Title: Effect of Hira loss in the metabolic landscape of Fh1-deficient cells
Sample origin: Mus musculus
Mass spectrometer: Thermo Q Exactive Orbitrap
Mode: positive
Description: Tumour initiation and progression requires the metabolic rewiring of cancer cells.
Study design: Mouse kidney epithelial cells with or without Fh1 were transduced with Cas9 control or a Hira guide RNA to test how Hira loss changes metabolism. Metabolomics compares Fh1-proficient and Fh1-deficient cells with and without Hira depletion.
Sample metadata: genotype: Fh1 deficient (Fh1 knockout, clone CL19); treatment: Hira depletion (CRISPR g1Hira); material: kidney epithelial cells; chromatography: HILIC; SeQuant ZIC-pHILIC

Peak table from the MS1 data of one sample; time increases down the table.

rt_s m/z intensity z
1294 759.221 5.5e5 -
1294 761.218 2.1e5 1
1295 151.032 1.4e6 1
1296 88.076 1.9e6 -
1298 833.240 3.0e5 -
1300 233.915 2.2e5 -
1306 136.062 3.1e5 -
1307 832.239 4.3e5 -
1307 760.219 3.9e5 -
1307 335.157 2.3e5 -
1308 235.913 2.5e5 -
1311 834.238 2.4e5 -
1315 79.021 1.8e6 -
1316 103.955 2.1e5 -
1320 90.091 1.9e6 -
1320 114.091 1.7e6 -
1320 90.055 2.6e5 -
1320 107.070 2.1e5 -
1329 242.284 2.8e5 -
1334 79.021 1.7e6 -
1335 98.983 3.3e5 -
1342 79.021 2.2e6 -
1346 214.253 3.5e5 -
1360 79.021 2.4e6 -
1361 98.983 3.4e5 -
1363 90.091 2.0e6 -
1363 128.953 4.9e5 -
1363 117.066 2.2e5 -
1365 229.272 3.8e5 -
1367 304.299 6.3e5 -
1369 228.268 2.2e6 -
1373 139.050 3.6e5 -
1378 79.021 1.9e6 -
1388 90.091 1.2e6 -
1394 88.076 1.6e6 1
1394 187.225 2.4e5 -
1401 79.021 2.4e6 -
1401 88.076 2.1e6 -
1401 90.091 1.9e6 -
1401 407.205 5.1e5 -
1401 212.112 2.7e5 -
1402 186.222 1.6e6 -
1407 79.021 1.6e6 -
1413 90.091 1.3e6 -
1414 212.081 4.6e5 -
1415 88.076 1.9e6 -
1423 79.021 2.1e6 -
1425 90.091 1.7e6 -
1434 79.021 1.8e6 -
1447 212.076 2.6e5 -
1448 90.091 1.6e6 -
1450 88.076 2.0e6 -
1451 130.159 9.7e5 -
1451 98.983 2.7e5 -
1456 79.021 2.4e6 -
1456 212.112 2.7e5 -
1457 90.091 2.2e6 -
1461 79.021 1.9e6 -
1464 90.091 1.8e6 -
1469 98.983 3.6e5 -
1477 98.983 3.4e5 -
1481 79.021 1.8e6 -
1491 98.983 3.1e5 -
